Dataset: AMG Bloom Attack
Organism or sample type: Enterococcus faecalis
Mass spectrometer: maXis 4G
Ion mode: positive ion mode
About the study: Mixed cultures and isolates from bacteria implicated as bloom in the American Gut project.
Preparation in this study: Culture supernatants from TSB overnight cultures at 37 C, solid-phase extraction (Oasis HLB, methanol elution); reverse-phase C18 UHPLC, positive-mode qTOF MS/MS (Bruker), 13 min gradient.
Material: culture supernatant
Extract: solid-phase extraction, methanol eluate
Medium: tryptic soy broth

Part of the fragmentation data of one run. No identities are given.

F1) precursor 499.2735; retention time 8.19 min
above 30% of base peak: 499.2741
5-30%: 86.0929 / 90.9716 / 162.9088 / 211.1452 / 229.0288 / 284.8127 / 432.0224 / 453.2675 / 478.5493

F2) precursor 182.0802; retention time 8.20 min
above 30% of base peak: 182.0830
5-30%: 91.0374 / 97.0823 / 108.0807 / 121.0791 / 138.0538 / 154.1429 / 155.1111 / 164.0685 / 165.0983

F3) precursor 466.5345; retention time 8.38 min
above 30% of base peak: 466.5342
below 5%: 80.9474 / 128.0512 / 147.0845 / 214.2512 / 214.9945 / 216.9251 / 231.9995 / 242.2779 / 441.8102

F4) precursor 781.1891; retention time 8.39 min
above 30% of base peak: 781.1877
5-30%: 223.0656 / 225.0398 / 226.0423 / 285.0077 / 299.0644 / 300.0620 / 371.1041 / 372.1059 / 431.0911

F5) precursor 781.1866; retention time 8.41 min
above 30% of base peak: 299.0668 / 781.1865
5-30%: 223.0608 / 225.0432 / 300.0628 / 301.0586 / 357.0645 / 371.1027 / 372.1006 / 373.1025

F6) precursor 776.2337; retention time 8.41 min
above 30% of base peak: 223.0652 / 285.0128 / 297.0811 / 299.0627 / 355.0722 / 356.0648 / 359.0338 / 371.1035 / 372.1020 / 445.1231

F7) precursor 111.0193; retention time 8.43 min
above 30% of base peak: 97.0092 / 106.0137
5-30%: 78.9984 / 79.9993 / 88.0034 / 89.0003 / 98.0078 / 107.0139 / 109.0188

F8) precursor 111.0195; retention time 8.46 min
above 30% of base peak: 88.0040 / 97.0093 / 106.0140
5-30%: 78.9983 / 89.9950 / 98.0069 / 100.0098 / 101.0127 / 104.9512 / 107.0117

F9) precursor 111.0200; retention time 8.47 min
above 30% of base peak: 88.0046 / 97.0084 / 106.0136
5-30%: 78.9990 / 88.9972 / 94.0287 / 97.1310 / 98.0070 / 100.0088 / 107.0100

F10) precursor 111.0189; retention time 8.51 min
above 30% of base peak: 88.0034 / 97.0084 / 106.0140
5-30%: 77.9958 / 78.9955 / 84.0799 / 89.0015 / 98.0048 / 107.0095 / 111.0191

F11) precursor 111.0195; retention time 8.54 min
above 30% of base peak: 88.0015 / 97.0083 / 106.0152
5-30%: 89.0008 / 98.0027 / 100.0179 / 107.0112 / 109.0206
below 5%: 101.0069

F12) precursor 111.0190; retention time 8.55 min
above 30% of base peak: 97.0093 / 106.0133
5-30%: 78.9983 / 88.0038 / 88.9998 / 98.0019 / 100.0100
below 5%: 84.9468

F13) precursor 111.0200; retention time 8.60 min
above 30% of base peak: 97.0090 / 106.0146
5-30%: 78.9989 / 88.0035 / 96.0096 / 102.9442 / 107.0151
below 5%: 108.0120 / 109.0171

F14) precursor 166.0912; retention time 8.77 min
above 30% of base peak: 120.0797 / 124.0871 / 166.0938
5-30%: 95.0598 / 125.0743 / 126.0771 / 137.0714 / 137.1108 / 139.1213 / 149.0692

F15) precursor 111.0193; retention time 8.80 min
above 30% of base peak: 88.0035 / 97.0070 / 106.0129
5-30%: 92.0478 / 93.0005 / 98.0075 / 99.0152 / 107.0107 / 109.0190

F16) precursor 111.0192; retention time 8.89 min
above 30% of base peak: 97.0097
5-30%: 88.0027 / 93.9954 / 97.9496 / 98.0044 / 98.0705 / 99.9512 / 106.0114 / 107.0111
below 5%: 100.0909

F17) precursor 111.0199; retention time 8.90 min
above 30% of base peak: 88.0030 / 97.0094 / 106.0132
5-30%: 78.9981 / 89.0004 / 96.0097 / 101.0193 / 103.0541 / 108.9939 / 109.0182

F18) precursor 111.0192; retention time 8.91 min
above 30% of base peak: 97.0090 / 106.0128
5-30%: 88.0045 / 98.0064 / 107.0094 / 109.0023
below 5%: 87.8935 / 88.9985

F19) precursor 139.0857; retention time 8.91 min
above 30% of base peak: 139.0835
5-30%: 80.0154 / 121.0686 / 122.0686
below 5%: 122.9924

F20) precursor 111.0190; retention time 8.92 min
above 30% of base peak: 97.0095 / 106.0132 / 107.0092
5-30%: 83.0597 / 88.0025 / 89.0019 / 89.9976 / 98.0011 / 102.9638 / 106.1241

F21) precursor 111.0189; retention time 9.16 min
above 30% of base peak: 88.0032 / 88.9990 / 97.0099
5-30%: 76.9333 / 92.9476 / 101.0101 / 105.9332 / 106.0189 / 106.0410 / 106.1047

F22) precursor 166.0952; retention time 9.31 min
above 30% of base peak: 120.0814 / 124.0856 / 166.0976
5-30%: 83.0632 / 120.0633 / 121.0867 / 125.0710 / 138.0729 / 149.0717

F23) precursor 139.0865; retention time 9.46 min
above 30% of base peak: 121.0643 / 139.0893
5-30%: 110.0824 / 111.0875 / 122.0678

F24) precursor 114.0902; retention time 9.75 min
above 30% of base peak: 114.0893
5-30%: 74.9347 / 79.0540 / 90.0009

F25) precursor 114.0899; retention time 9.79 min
above 30% of base peak: 114.0919
5-30%: 79.0534 / 86.0971

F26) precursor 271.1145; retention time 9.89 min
above 30% of base peak: 271.1156
5-30%: 84.0838 / 88.0608 / 134.9937 / 138.0564 / 211.1562 / 212.2336 / 214.1848 / 226.1378 / 231.1332

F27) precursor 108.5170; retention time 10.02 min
above 30% of base peak: 88.0051 / 97.0092 / 98.0058 / 106.0130
5-30%: 77.9970 / 85.0154 / 87.0036 / 96.0052 / 99.0164 / 105.0140

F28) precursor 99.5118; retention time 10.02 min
above 30% of base peak: 88.0033 / 97.0089
5-30%: 98.0064
below 5%: 78.9983 / 88.0239 / 89.0019 / 96.0061

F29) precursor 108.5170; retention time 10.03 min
above 30% of base peak: 87.0036 / 96.0088 / 97.0096
5-30%: 77.9970 / 88.0047 / 95.0113 / 98.0111 / 105.0154 / 106.0148 / 107.0119

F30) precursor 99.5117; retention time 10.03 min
above 30% of base peak: 88.0037 / 97.0087
5-30%: 87.0031 / 98.0058
below 5%: 74.9368 / 78.9993 / 89.0017 / 90.9457 / 93.0021 / 96.0069

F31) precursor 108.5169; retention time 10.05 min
above 30% of base peak: 87.0034 / 96.0087
5-30%: 77.9979 / 86.0052 / 95.0109 / 98.0141 / 105.0141 / 106.0153
below 5%: 88.0041 / 97.0101

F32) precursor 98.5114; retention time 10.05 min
above 30% of base peak: 87.0036 / 96.0087 / 97.0093
5-30%: 77.9975 / 82.9940 / 88.0048 / 89.0078 / 90.9470
below 5%: 86.0271 / 86.0941

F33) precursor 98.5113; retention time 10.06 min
above 30% of base peak: 87.0032 / 96.0087
5-30%: 77.9983 / 88.0042 / 95.0123 / 97.0080
below 5%: 86.0049 / 90.9458

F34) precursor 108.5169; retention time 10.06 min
above 30% of base peak: 87.0032 / 96.0087
5-30%: 77.9976 / 86.0042 / 95.0105 / 105.0132
below 5%: 99.9481

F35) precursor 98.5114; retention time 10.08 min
above 30% of base peak: 87.0033 / 96.0084
5-30%: 77.9977 / 88.0032 / 90.9464 / 97.0076
below 5%: 86.0056 / 95.0111

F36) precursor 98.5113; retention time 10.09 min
above 30% of base peak: 87.0036 / 96.0087
5-30%: 77.9986 / 86.0068 / 97.0089
below 5%: 88.0040 / 90.9454 / 95.0108

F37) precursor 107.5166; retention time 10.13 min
above 30% of base peak: 86.0060 / 87.0031 / 95.0114
5-30%: 77.9983 / 88.9428 / 89.1157 / 93.0211 / 96.0095 / 104.0084 / 105.0133

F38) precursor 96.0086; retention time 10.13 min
above 30% of base peak: 86.0042
5-30%: 77.0009 / 81.0328 / 86.0627 / 87.0008

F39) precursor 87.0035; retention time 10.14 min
above 30% of base peak: 82.5113 / 87.0030

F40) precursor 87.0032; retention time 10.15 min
above 30% of base peak: 75.0109 / 87.0010

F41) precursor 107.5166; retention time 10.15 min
above 30% of base peak: 86.0067 / 87.0026 / 95.0106 / 96.0083
5-30%: 76.9985 / 77.9982 / 87.1195 / 97.0124 / 104.0221 / 105.0160

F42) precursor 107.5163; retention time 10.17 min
above 30% of base peak: 86.0051 / 95.0107
5-30%: 77.0005 / 87.0020 / 89.9633 / 94.0127 / 95.9913 / 96.0099 / 99.0131 / 102.0255

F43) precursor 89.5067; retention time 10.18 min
above 30% of base peak: 87.0035
5-30%: 77.9976

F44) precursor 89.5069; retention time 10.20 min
above 30% of base peak: 87.0032
5-30%: 86.0054
below 5%: 77.9985

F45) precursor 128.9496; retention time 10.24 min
above 30% of base peak: 128.9484
5-30%: 82.0655 / 87.0608 / 97.0068 / 102.0118 / 116.0241 / 117.9456 / 118.9663 / 120.9611

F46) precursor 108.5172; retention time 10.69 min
above 30% of base peak: 87.0025 / 96.0085
5-30%: 106.0146
below 5%: 77.9954 / 97.9645

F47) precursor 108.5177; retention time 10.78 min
above 30% of base peak: 87.0047 / 96.0061
5-30%: 77.9979 / 88.0052 / 93.0625 / 94.0073 / 105.0022
below 5%: 106.1127

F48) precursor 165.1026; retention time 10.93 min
above 30% of base peak: 123.0896 / 134.0827 / 139.1176 / 147.0924 / 165.1049
5-30%: 84.9564 / 107.0878 / 122.0833 / 124.0902 / 135.0895

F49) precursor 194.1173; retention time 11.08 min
above 30% of base peak: 86.0562 / 126.9678 / 131.0689 / 135.0385 / 135.0882 / 138.0770 / 165.1044 / 165.9860 / 170.9719 / 177.1032

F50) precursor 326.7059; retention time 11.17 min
above 30% of base peak: 185.1663 / 244.1317
5-30%: 84.0450 / 147.0760 / 169.1337 / 197.1376 / 213.1591 / 227.1140 / 245.1342 / 310.2153

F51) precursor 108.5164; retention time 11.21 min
above 30% of base peak: 87.0028 / 96.0075
5-30%: 77.9992 / 86.0058 / 90.9497 / 91.0545 / 98.0121

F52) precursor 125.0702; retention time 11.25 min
above 30% of base peak: 125.0672
5-30%: 81.0677 / 84.9615 / 97.0727 / 98.0798 / 100.0228 / 102.9533 / 107.0824 / 109.0230 / 120.9811

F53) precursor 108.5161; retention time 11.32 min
above 30% of base peak: 87.0031 / 96.0075
5-30%: 81.0321 / 95.0126

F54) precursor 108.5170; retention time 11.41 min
above 30% of base peak: 87.0033 / 96.0073
5-30%: 95.0097

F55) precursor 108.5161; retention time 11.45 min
above 30% of base peak: 87.0036 / 96.0092
5-30%: 76.9981 / 80.0465 / 99.9614 / 105.0156

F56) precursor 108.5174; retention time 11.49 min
above 30% of base peak: 87.0028 / 96.0079
5-30%: 86.0016 / 90.9035

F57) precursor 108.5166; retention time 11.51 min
above 30% of base peak: 87.0036 / 96.0085
5-30%: 87.1109 / 95.0091 / 98.0100 / 99.9451 / 105.0163

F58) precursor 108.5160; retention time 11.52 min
above 30% of base peak: 87.0039 / 96.0084
5-30%: 77.9980 / 93.0566 / 95.0093 / 98.0056 / 99.0125 / 99.9473 / 104.0163

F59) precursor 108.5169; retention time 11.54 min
above 30% of base peak: 87.0026 / 96.0084
5-30%: 78.0002 / 87.0498 / 99.0107 / 105.0130

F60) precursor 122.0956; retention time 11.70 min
above 30% of base peak: 105.0688 / 122.0952
